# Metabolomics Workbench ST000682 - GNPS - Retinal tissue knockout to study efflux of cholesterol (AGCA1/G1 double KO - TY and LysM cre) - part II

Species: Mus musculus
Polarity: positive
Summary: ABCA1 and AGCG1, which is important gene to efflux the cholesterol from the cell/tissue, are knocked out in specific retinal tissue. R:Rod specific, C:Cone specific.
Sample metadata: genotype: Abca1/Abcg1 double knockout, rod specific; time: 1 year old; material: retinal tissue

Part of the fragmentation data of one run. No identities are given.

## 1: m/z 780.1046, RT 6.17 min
385.2729 | 47,
388.2587 | 22,
597.4843 | 6,
631.5009 | 13,
651.5347 | 13,
721.4729 | 9,
722.5519 | 38,
746.5154 | 16,
749.6149 | 24,
772.5251 | 100

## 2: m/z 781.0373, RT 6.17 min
385.2705 | 27,
388.2590 | 13,
597.4825 | 19,
631.5116 | 10,
651.5313 | 33,
720.5464 | 7,
721.4715 | 20,
722.5556 | 34,
749.6019 | 9,
772.5203 | 100

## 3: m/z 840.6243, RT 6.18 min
184.0720 | 13,
621.4857 | 3,
655.5537 | 12,
699.5317 | 94,
745.4725 | 4,
772.5253 | 4,
780.5473 | 7,
781.5516 | 2,
782.5661 | 100,
804.5485 | 21

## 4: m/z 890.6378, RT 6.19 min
184.0715 | 17,
655.5529 | 3,
671.5009 | 8,
699.5356 | 30,
782.5685 | 24,
795.4907 | 7,
832.5824 | 100,
840.5459 | 32,
854.5627 | 54,
890.6304 | 28

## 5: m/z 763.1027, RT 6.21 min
184.0732 | 12,
578.5229 | 3,
623.5034 | 100,
756.5545 | 20

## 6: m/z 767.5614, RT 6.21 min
582.5453 | 2,
623.5063 | 7,
624.5078 | 24,
625.5116 | 20,
626.5132 | 100,
763.5927 | 4

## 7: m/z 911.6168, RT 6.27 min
184.0734 | 12,
723.5388 | 2,
726.5538 | 3,
908.6176 | 100,
911.6237 | 16

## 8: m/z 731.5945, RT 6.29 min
184.0732 | 46,
575.5021 | 100,
716.5532 | 97,
731.6037 | 28

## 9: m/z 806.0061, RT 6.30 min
184.0727 | 36,
313.2742 | 21,
330.2785 | 2,
367.2858 | 2,
599.5025 | 100,
740.5242 | 7,
747.5688 | 2

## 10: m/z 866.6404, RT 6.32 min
184.0728 | 17,
681.5713 | 2,
725.5475 | 100,
808.5830 | 75,
858.5989 | 62

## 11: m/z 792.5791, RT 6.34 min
184.0729 | 12,
327.2902 | 2,
579.5347 | 58,
607.5562 | 7,
627.5253 | 3,
649.5169 | 4,
650.5221 | 6,
651.5248 | 46,
734.5684 | 2,
792.5682 | 100

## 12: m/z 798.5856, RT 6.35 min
184.0734 | 19,
385.2729 | 2,
579.5362 | 5,
607.5559 | 10,
613.5542 | 5,
649.5170 | 5,
650.5237 | 8,
651.5256 | 67,
734.5607 | 2,
792.5759 | 100

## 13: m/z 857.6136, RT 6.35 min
184.0739 | 9,
219.1744 | 4,
385.2728 | 6,
607.5576 | 8,
613.5522 | 11,
649.5225 | 4,
650.5234 | 6,
651.5244 | 62,
792.5781 | 100,
798.5565 | 46

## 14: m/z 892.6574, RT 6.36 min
184.0725 | 24,
651.5261 | 7,
699.5305 | 6,
784.5845 | 5,
792.5715 | 15,
798.5566 | 7,
834.5981 | 99,
857.5883 | 7,
884.6160 | 100,
892.6475 | 29

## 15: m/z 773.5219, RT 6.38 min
184.0738 | 69,
185.0759 | 10,
195.0033 | 13,
579.5308 | 6,
583.5078 | 13,
679.4651 | 8,
719.5881 | 100,
724.5256 | 28,
738.5380 | 58,
771.1176 | 3

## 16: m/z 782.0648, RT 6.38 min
184.0737 | 30,
195.0038 | 2,
719.5947 | 11,
724.5276 | 4,
738.5460 | 7,
773.5074 | 7,
773.5862 | 100

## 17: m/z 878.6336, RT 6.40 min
184.0737 | 15,
626.5182 | 4,
665.5489 | 4,
792.5888 | 39,
820.5854 | 100,
850.5984 | 17

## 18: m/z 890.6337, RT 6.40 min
184.0739 | 12,
264.2688 | 7,
548.5359 | 27,
792.5885 | 26,
820.5807 | 100,
832.5856 | 6,
850.5544 | 5,
850.6001 | 9,
872.6477 | 22,
878.5674 | 64

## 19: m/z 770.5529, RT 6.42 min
184.0731 | 22,
339.2891 | 20,
581.5402 | 5,
625.5199 | 100,
629.5388 | 2,
766.5688 | 31

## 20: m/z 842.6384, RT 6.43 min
184.0729 | 17,
655.5660 | 2,
656.5667 | 3,
657.5722 | 20,
675.5374 | 5,
701.5467 | 12,
816.5598 | 5,
834.5997 | 100

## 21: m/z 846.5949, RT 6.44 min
184.0729 | 13,
655.5660 | 6,
656.5723 | 9,
657.5687 | 66,
701.5521 | 33,
784.5827 | 5,
816.5510 | 4,
834.5994 | 100,
842.5740 | 78,
846.5924 | 41

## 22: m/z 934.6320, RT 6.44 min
184.0728 | 20,
655.5674 | 1,
656.5706 | 1,
657.5701 | 9,
701.5452 | 5,
786.4814 | 1,
834.5974 | 16,
842.5715 | 13,
846.5968 | 17,
934.6313 | 100

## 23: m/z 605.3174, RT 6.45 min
117.0109 | 7,
347.1814 | 2,
441.2805 | 1,
441.2939 | 1,
575.3046 | 32,
603.3792 | 1,
605.3148 | 100

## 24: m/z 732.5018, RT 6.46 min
184.0734 | 100,
185.0760 | 17,
714.5978 | 4,
730.2726 | 2

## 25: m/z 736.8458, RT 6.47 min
125.0003 | 5,
184.0733 | 100,
185.0760 | 43,
186.0778 | 21,
732.6127 | 3,
734.2307 | 6

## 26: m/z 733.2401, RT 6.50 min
184.0731 | 100,
185.0761 | 28,
186.0768 | 8,
236.2362 | 8,
250.2531 | 3,
506.4921 | 13,
524.5024 | 2,
715.6007 | 2

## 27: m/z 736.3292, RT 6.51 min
125.0002 | 4,
184.0731 | 100,
185.0760 | 44,
186.0777 | 22,
733.6138 | 8,
734.2285 | 7

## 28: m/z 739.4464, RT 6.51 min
184.0730 | 51,
185.0761 | 21,
186.0767 | 14,
736.5754 | 100

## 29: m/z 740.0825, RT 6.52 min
184.0745 | 17,
185.0764 | 9,
186.0786 | 11,
187.0809 | 4,
313.2740 | 3,
599.5035 | 19,
735.5720 | 3,
736.5724 | 100

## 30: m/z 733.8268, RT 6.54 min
184.0731 | 100,
185.0756 | 4,
311.2587 | 15,
364.2607 | 7,
533.4980 | 5,
674.5115 | 31,
732.2272 | 2
